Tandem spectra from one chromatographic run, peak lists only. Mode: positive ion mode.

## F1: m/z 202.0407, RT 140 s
[114.9740,54]
[123.0205,34]
[123.0454,1000]
[124.0560,56]
[137.0605,43]
[158.9636,52]
[160.9933,110]
[163.0450,47]
[165.0537,117]
[166.0567,31]
[167.0073,63]
[169.9399,43]
[172.0319,47]
[172.9953,34]
[179.0100,74]
[180.0503,83]
[181.0302,156]
[184.9927,34]
[185.0813,38]
[190.0409,50]
[193.0166,49]
[193.0327,49]
[198.0141,36]
[202.0405,232]

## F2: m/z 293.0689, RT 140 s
[120.0826,71]
[123.0459,881]
[147.0400,61]
[151.0245,102]
[160.9928,107]
[165.0551,675]
[166.0598,53]
[167.0506,90]
[172.0279,88]
[181.0351,133]
[183.0649,78]
[184.9923,68]
[189.0522,58]
[197.0150,119]
[202.0394,1000]
[203.0040,279]
[203.0425,90]
[211.0428,656]
[215.0310,54]
[220.0506,117]
[221.0129,501]
[223.0178,85]
[239.0258,333]
[240.0280,105]
[251.0270,56]
[253.0298,100]
[257.0343,179]
[291.0661,53]

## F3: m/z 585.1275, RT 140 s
[123.0449,63]
[137.0635,26]
[160.9930,95]
[165.0552,56]
[184.9916,97]
[192.0076,25]
[195.0353,34]
[203.0022,289]
[221.0131,426]
[222.0173,97]
[239.0236,688]
[240.0259,45]
[257.0328,321]
[258.0337,44]
[275.0428,81]
[312.0392,106]
[321.0488,41]
[347.0655,33]
[385.0201,23]
[402.1992,26]
[403.0130,27]
[403.0704,1000]
[404.0712,143]
[405.0796,43]
[421.0783,399]
[422.0899,141]
[447.0354,27]
[523.2456,27]

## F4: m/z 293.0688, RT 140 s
[120.0816,106]
[123.0455,848]
[124.0514,131]
[130.0614,74]
[136.0757,80]
[149.0200,98]
[160.9907,150]
[165.0544,208]
[166.0931,216]
[169.0171,51]
[172.0285,54]
[179.0046,117]
[183.0689,48]
[190.0403,50]
[202.0403,1000]
[202.2118,53]
[203.0045,110]
[204.0033,56]
[209.0417,106]
[211.0177,107]
[211.0468,275]
[215.0238,66]
[220.0504,131]
[221.0124,218]
[239.0253,389]
[250.1133,58]
[257.0322,342]
[278.0582,59]

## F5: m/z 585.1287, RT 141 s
[84.0035,27]
[160.9941,59]
[165.0565,30]
[179.0064,49]
[193.0089,30]
[203.0066,175]
[221.0110,321]
[222.0167,69]
[239.0249,625]
[240.0307,89]
[257.0333,289]
[258.0366,96]
[274.1144,32]
[275.0476,81]
[312.0379,51]
[321.0469,88]
[363.9310,39]
[394.9719,38]
[403.0734,1000]
[404.0791,222]
[405.1217,45]
[421.0806,252]
[422.0847,180]
[423.0902,40]
[427.0236,32]
[444.1121,29]
[474.0171,30]
[558.0596,26]

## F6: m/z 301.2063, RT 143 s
[89.0619,243]
[133.0875,245]
[134.0909,36]
[177.1146,101]
[195.1251,43]
[239.1482,27]
[283.1753,1000]
[284.1789,96]

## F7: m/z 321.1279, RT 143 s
[76.0410,22]
[107.0288,23]
[140.0793,25]
[146.1025,24]
[156.0723,25]
[172.9502,23]
[184.9890,20]
[189.0445,27]
[210.9530,27]
[213.0115,21]
[233.0723,21]
[254.0268,23]
[261.1333,83]
[273.1847,24]
[319.1036,82]
[319.1371,1000]
[319.1872,35]
[321.1300,266]

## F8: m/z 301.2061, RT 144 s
[89.0619,246]
[133.0873,268]
[177.1140,170]
[195.1242,37]
[239.1496,28]
[283.1756,1000]
[284.1798,131]
[285.1814,26]

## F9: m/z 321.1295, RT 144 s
[261.1328,60]
[262.1360,30]
[319.1363,1000]
[321.1324,139]

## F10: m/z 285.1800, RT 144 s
[84.9719,43]
[88.0497,26]
[89.0617,1000]
[90.0656,305]
[91.0670,60]
[107.0699,25]
[109.0828,35]
[118.0037,22]
[118.0543,25]
[133.0875,841]
[134.0899,270]
[135.0898,45]
[143.0713,22]
[151.1002,54]
[163.0395,29]
[177.1119,397]
[178.1134,108]
[195.1253,50]
[196.1273,96]
[197.1271,24]
[211.0560,22]
[222.1392,22]
[231.0115,31]
[239.1528,61]
[240.1530,32]
[245.0909,29]
[283.1758,538]
[285.1805,114]

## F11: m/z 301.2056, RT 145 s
[89.0620,245]
[133.0873,256]
[177.1121,130]
[195.1225,31]
[239.1490,27]
[283.1757,1000]
[284.1786,126]

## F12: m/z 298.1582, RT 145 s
[87.0463,69]
[89.0616,521]
[103.0404,262]
[103.0761,21]
[121.0864,22]
[131.0719,82]
[133.0866,466]
[163.0983,38]
[165.1154,23]
[177.1135,231]
[195.1252,64]
[207.1219,21]
[221.1438,45]
[239.1479,23]
[251.1488,95]
[279.1406,21]
[283.1248,24]
[283.1757,1000]

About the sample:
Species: Homo sapiens
Instrument: maXis
Study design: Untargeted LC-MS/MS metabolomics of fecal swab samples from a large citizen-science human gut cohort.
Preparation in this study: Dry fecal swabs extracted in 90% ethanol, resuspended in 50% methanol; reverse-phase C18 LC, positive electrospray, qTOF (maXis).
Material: feces
Extract: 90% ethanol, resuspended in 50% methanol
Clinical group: unhealthy (not otherwise specified)
Project: AmericanGut3K dataset
Keywords: Fecal
